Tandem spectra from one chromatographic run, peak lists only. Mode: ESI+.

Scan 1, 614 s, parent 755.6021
BEGIN PEAKS
99.0764	3
115.0755	2
255.2160	4
283.2694	3
322.9788	2
457.2858	2
487.3664	3
499.3609	5
546.3658	3
590.5141	2
696.4809	3
752.4259	3
752.5246	5
755.5995	100
END PEAKS

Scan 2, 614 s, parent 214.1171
BEGIN PEAKS
174.9478	3
178.0738	3
178.1293	2
196.1225	2
214.1201	100
END PEAKS

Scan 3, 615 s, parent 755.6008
BEGIN PEAKS
306.9795	4
307.2073	6
361.0033	4
395.4361	5
493.0861	5
499.3648	6
613.3175	4
711.6339	4
752.6658	5
752.7585	4
753.5458	4
753.5757	5
753.6730	11
755.6013	100
END PEAKS

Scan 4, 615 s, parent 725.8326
BEGIN PEAKS
179.0133	10
197.0779	11
267.1711	10
425.8850	12
467.2982	10
495.2608	10
505.3478	10
664.4528	10
668.1143	14
685.4368	45
686.4376	29
724.2402	12
724.2874	14
725.8262	100
END PEAKS

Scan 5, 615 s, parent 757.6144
BEGIN PEAKS
136.9686	4
153.1617	3
203.0528	4
207.0960	4
248.1682	5
249.1141	3
309.9138	3
393.2226	4
674.4778	4
754.8445	4
754.9963	4
755.6036	51
755.8489	7
757.6140	100
END PEAKS

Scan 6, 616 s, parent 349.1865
BEGIN PEAKS
80.9451	4
101.0677	5
134.9607	5
151.0949	3
192.1400	5
266.0559	3
282.9926	4
291.2211	4
329.0638	5
333.1920	8
334.1661	3
347.1788	7
347.2151	6
349.1833	100
END PEAKS

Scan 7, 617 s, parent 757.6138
BEGIN PEAKS
101.0717	2
253.8389	2
375.7390	2
685.5837	2
734.0334	1
753.5861	2
754.4910	2
754.5859	6
754.8602	3
755.5167	4
755.5981	7
755.8561	2
756.0319	2
757.6196	100
END PEAKS

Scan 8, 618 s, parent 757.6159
BEGIN PEAKS
456.3077	1
548.8346	1
589.4952	3
702.4891	1
753.6367	1
754.5828	1
754.6678	1
754.8762	1
755.4332	1
755.5087	3
755.6019	6
755.6511	1
755.8729	1
757.6160	100
END PEAKS

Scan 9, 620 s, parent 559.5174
BEGIN PEAKS
101.0684	2
263.1103	2
281.2955	9
282.2745	5
298.1331	2
299.1057	2
394.1205	2
423.2057	2
438.2163	2
453.1363	2
496.0096	2
557.2960	3
557.4442	15
559.5179	100
END PEAKS

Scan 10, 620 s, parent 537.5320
BEGIN PEAKS
114.0623	7
223.0943	7
239.1053	7
281.2977	46
282.2080	8
282.2767	100
283.2787	35
284.2877	13
299.3109	10
480.2692	8
515.3342	7
534.2189	11
535.4612	7
537.5254	66
END PEAKS

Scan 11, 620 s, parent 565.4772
BEGIN PEAKS
90.9877	6
145.9036	6
166.1049	5
281.2949	21
282.2914	10
311.0330	5
314.8876	5
484.1440	6
561.5278	6
562.5724	26
563.3686	7
563.5380	8
563.5746	8
565.4835	100
END PEAKS

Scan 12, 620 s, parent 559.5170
BEGIN PEAKS
80.9470	1
281.2695	1
281.2997	3
282.2793	3
303.1809	1
310.3094	1
315.1881	1
377.1128	1
517.0824	1
538.3347	1
555.7273	1
557.4339	13
557.5220	2
559.5180	100
END PEAKS

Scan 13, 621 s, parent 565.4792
BEGIN PEAKS
177.0722	7
217.1042	14
279.1279	8
281.2953	24
282.2483	7
282.2776	6
282.3019	8
283.2857	6
328.1418	6
562.5050	7
562.5749	12
563.3696	14
563.5814	27
565.4801	100
END PEAKS

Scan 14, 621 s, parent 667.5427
BEGIN PEAKS
124.0858	8
175.1295	7
204.0878	8
219.0946	8
298.2813	8
307.0937	7
427.0325	8
436.9206	7
495.3232	10
553.2999	10
640.9296	8
664.5543	8
665.4567	10
667.5488	100
END PEAKS

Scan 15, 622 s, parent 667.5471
BEGIN PEAKS
199.0534	6
217.1121	7
266.1045	6
303.1736	6
304.9256	6
321.2407	6
353.2087	7
459.8015	6
631.3685	6
664.4623	7
664.9814	6
665.3273	7
665.4719	7
667.5507	100
END PEAKS

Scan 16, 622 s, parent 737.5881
BEGIN PEAKS
117.0896	9
253.2917	12
311.3312	11
312.1560	8
312.3380	12
365.7557	15
369.3698	9
499.6898	8
511.9951	10
629.2748	10
717.7491	10
734.5284	11
735.6110	9
737.5930	100
END PEAKS

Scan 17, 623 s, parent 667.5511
BEGIN PEAKS
245.1735	3
384.1149	4
503.3358	4
551.3453	4
552.2650	4
559.5231	4
592.4007	4
609.0827	3
664.4731	3
665.2634	5
665.4044	4
665.4599	7
665.5764	3
667.5494	100
END PEAKS

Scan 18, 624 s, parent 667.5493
BEGIN PEAKS
135.0763	2
245.0376	2
286.1864	1
327.1286	1
358.2352	1
385.1405	1
457.2384	1
583.3104	1
629.0725	1
664.4695	2
665.1740	2
665.4376	1
665.4811	2
667.5450	100
END PEAKS

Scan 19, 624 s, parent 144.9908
BEGIN PEAKS
103.9556	3
121.9647	100
123.9660	4
131.9613	59
132.9642	3
133.9567	2
END PEAKS

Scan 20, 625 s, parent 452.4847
BEGIN PEAKS
121.0608	6
123.0365	8
144.9869	6
165.0483	6
215.8638	6
223.0910	6
228.2335	12
256.2586	9
319.6859	8
345.0124	6
387.9715	7
449.4576	6
450.2755	10
452.4857	100
END PEAKS

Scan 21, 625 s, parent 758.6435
BEGIN PEAKS
193.0419	76
201.0826	62
223.0928	69
320.3425	93
374.2428	69
403.8614	67
458.3099	64
540.3519	71
547.8743	62
559.5422	100
601.3955	69
708.1594	67
739.5621	62
756.4863	79
END PEAKS

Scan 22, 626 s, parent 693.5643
BEGIN PEAKS
140.0019	6
293.1367	5
327.1404	5
456.2781	7
531.8469	8
569.3452	6
607.1704	6
633.4453	5
638.7720	6
668.4828	8
689.5199	8
690.5315	22
691.4698	13
693.5694	100
END PEAKS

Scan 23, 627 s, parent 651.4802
BEGIN PEAKS
117.9705	8
123.0345	8
173.0861	7
209.0375	7
237.1040	8
264.2741	8
431.1988	7
480.6521	8
482.0943	8
485.2179	7
648.4501	11
649.3920	7
649.4562	10
651.4892	100
END PEAKS

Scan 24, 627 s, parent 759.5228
BEGIN PEAKS
101.0682	4
149.0226	5
169.0261	5
313.1698	4
322.0115	4
416.2428	5
460.2935	7
581.0459	6
756.3718	5
756.6781	4
757.0276	7
757.4615	6
757.6165	100
759.5177	17
END PEAKS

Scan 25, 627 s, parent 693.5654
BEGIN PEAKS
296.9926	6
309.2866	5
335.1496	6
378.1728	5
400.3028	5
417.2702	5
439.3439	6
485.3590	5
690.4790	7
690.5121	12
690.5528	8
691.4275	9
691.4681	8
693.5651	100
END PEAKS

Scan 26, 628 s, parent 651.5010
BEGIN PEAKS
85.1003	8
153.0155	10
209.0771	11
232.9758	10
237.1498	8
264.2643	9
279.1980	9
383.0449	8
563.2543	10
585.5374	8
648.4599	15
649.4314	11
649.5438	12
651.4944	100
END PEAKS

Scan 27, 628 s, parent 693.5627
BEGIN PEAKS
173.0752	7
222.1514	6
237.1389	6
288.0627	5
355.2199	6
355.8502	6
559.5131	7
647.0331	5
689.5143	8
690.5283	13
690.6243	11
691.1707	6
691.4963	6
693.5654	100
END PEAKS

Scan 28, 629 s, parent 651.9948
BEGIN PEAKS
123.0407	11
197.2297	19
331.7362	12
345.2112	12
361.2677	11
591.0330	12
648.4282	29
648.4624	22
648.9583	12
649.3649	22
649.4503	25
649.5303	22
650.4368	27
651.9866	100
END PEAKS

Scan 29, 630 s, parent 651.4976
BEGIN PEAKS
113.1324	7
235.1091	5
239.1263	5
267.1488	7
269.0003	6
311.3450	6
356.1668	5
515.1802	5
575.3876	8
590.5079	6
649.1880	9
649.3504	7
649.5381	21
651.4940	100
END PEAKS

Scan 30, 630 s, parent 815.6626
BEGIN PEAKS
293.1771	9
350.2245	8
482.2089	9
521.8945	10
531.0394	9
648.9415	9
773.0623	10
811.5571	15
811.6053	12
811.8563	11
812.0770	17
813.6305	19
814.0750	19
815.6559	100
END PEAKS

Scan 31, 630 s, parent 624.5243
BEGIN PEAKS
229.9231	2
243.9393	2
245.9385	2
287.9461	3
331.9537	3
351.9557	2
393.9730	3
475.9905	3
477.9886	4
540.0037	8
558.0205	3
622.0293	100
624.5327	8
END PEAKS
